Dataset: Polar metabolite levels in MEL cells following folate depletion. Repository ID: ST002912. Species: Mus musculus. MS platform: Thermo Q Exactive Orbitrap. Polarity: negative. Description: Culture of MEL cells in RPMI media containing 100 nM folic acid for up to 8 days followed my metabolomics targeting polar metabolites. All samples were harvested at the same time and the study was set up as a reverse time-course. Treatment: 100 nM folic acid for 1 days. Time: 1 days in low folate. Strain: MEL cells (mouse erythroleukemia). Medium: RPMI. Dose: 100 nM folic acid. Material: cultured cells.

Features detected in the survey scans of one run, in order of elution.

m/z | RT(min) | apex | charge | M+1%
313.130 | 1.92 | 9.1e4 | - | -
243.197 | 1.92 | 9.0e4 | - | -
570.380 | 1.92 | 8.6e4 | - | -
153.092 | 1.92 | 7.5e4 | - | -
213.150 | 1.92 | 6.7e4 | - | -
209.155 | 1.92 | 6.4e4 | - | -
225.150 | 1.92 | 6.3e4 | - | -
247.631 | 1.92 | 6.3e4 | - | -
628.330 | 1.92 | 6.0e4 | - | -
132.930 | 1.92 | 5.3e4 | - | -
257.140 | 1.92 | 5.0e4 | - | -
864.576 | 1.92 | 4.8e4 | - | -
395.258 | 1.95 | 3.6e5 | 1 | 24
281.060 | 1.95 | 1.9e5 | - | -
329.191 | 1.95 | 1.8e5 | - | -
209.095 | 1.95 | 1.8e5 | - | -
236.079 | 1.95 | 1.3e5 | - | -
347.245 | 1.95 | 1.2e5 | - | -
329.234 | 1.95 | 1.2e5 | - | -
268.192 | 1.95 | 1.2e5 | - | -
163.113 | 1.95 | 1.2e5 | - | -
171.131 | 1.95 | 1.1e5 | - | -
483.262 | 1.95 | 8.7e4 | 2 | 69
450.264 | 1.95 | 8.1e4 | - | -
98.967 | 1.95 | 7.0e4 | - | -
287.223 | 1.95 | 6.7e4 | - | -
495.263 | 1.95 | 5.4e4 | - | -
204.089 | 1.95 | 4.9e4 | - | -
229.145 | 1.95 | 4.5e4 | - | -
112.999 | 1.95 | 4.3e4 | - | -
166.041 | 1.97 | 5.1e5 | - | -
554.313 | 1.97 | 3.8e5 | 1 | 36
249.033 | 1.97 | 1.8e5 | - | -
149.010 | 1.97 | 1.8e5 | - | -
258.118 | 1.97 | 1.2e5 | - | -
407.222 | 1.97 | 1.1e5 | - | -
270.208 | 1.97 | 1.0e5 | - | -
227.130 | 1.97 | 9.2e4 | - | -
183.140 | 1.97 | 8.7e4 | - | -
457.249 | 1.97 | 8.3e4 | - | -
185.075 | 1.97 | 7.7e4 | - | -
570.345 | 1.97 | 6.9e4 | - | -
469.296 | 1.97 | 6.3e4 | - | -
319.214 | 2.00 | 2.6e5 | 1 | 20
149.098 | 2.00 | 1.5e5 | - | -
202.091 | 2.00 | 1.5e5 | - | -
177.093 | 2.00 | 1.3e5 | - | -
201.114 | 2.00 | 1.1e5 | - | -
274.125 | 2.00 | 8.8e4 | - | -
248.974 | 2.00 | 8.4e4 | - | -
201.023 | 2.00 | 6.8e4 | - | -
145.015 | 2.00 | 4.0e4 | - | -
100.041 | 2.00 | 3.8e4 | - | -
528.295 | 2.02 | 2.4e5 | 1 | 26
178.067 | 2.02 | 9.7e4 | - | -
459.328 | 2.02 | 8.1e4 | - | -
381.206 | 2.02 | 7.2e4 | - | -
215.166 | 2.02 | 4.6e4 | - | -
240.161 | 2.04 | 4.3e5 | 1 | 10
199.044 | 2.04 | 1.7e5 | - | -
214.182 | 2.04 | 1.3e5 | - | -
211.098 | 2.04 | 1.0e5 | - | -
230.997 | 2.04 | 8.2e4 | - | -
903.469 | 2.04 | 4.8e4 | - | -
343.214 | 2.04 | 4.7e4 | - | -
283.192 | 2.07 | 3.6e5 | 1 | 16
169.124 | 2.07 | 1.4e5 | - | -
89.043 | 2.07 | 1.1e5 | - | -
298.276 | 2.07 | 8.3e4 | - | -
238.109 | 2.07 | 7.7e4 | - | -
958.525 | 2.07 | 6.6e4 | - | -
170.119 | 2.07 | 6.0e4 | - | -
239.093 | 2.09 | 3.3e5 | 1 | 16
141.093 | 2.09 | 2.8e5 | - | -
139.077 | 2.09 | 1.3e5 | - | -
303.139 | 2.09 | 1.3e5 | - | -
167.108 | 2.09 | 8.6e4 | - | -
277.156 | 2.09 | 8.3e4 | - | -
163.077 | 2.09 | 8.2e4 | - | -
225.008 | 2.09 | 5.6e4 | - | -
337.134 | 2.09 | 4.9e4 | - | -
263.130 | 2.09 | 3.9e4 | - | -
331.141 | 2.12 | 1.7e5 | - | -
185.119 | 2.12 | 1.2e5 | - | -
341.282 | 2.12 | 1.2e5 | - | -
83.014 | 2.12 | 1.0e5 | - | -
94.984 | 2.12 | 8.9e4 | - | -
256.102 | 2.12 | 8.5e4 | - | -
148.953 | 2.12 | 8.1e4 | - | -
145.124 | 2.12 | 6.3e4 | - | -
155.108 | 2.14 | 1.4e5 | - | -
481.267 | 2.14 | 1.3e5 | - | -
213.114 | 2.14 | 1.0e5 | - | -
425.233 | 2.14 | 8.4e4 | - | -
182.932 | 2.14 | 8.2e4 | - | -
514.675 | 2.14 | 7.9e4 | - | -
159.085 | 2.14 | 7.6e4 | - | -
152.535 | 2.14 | 7.0e4 | - | -
188.076 | 2.14 | 6.4e4 | - | -
959.027 | 2.14 | 5.4e4 | - | -
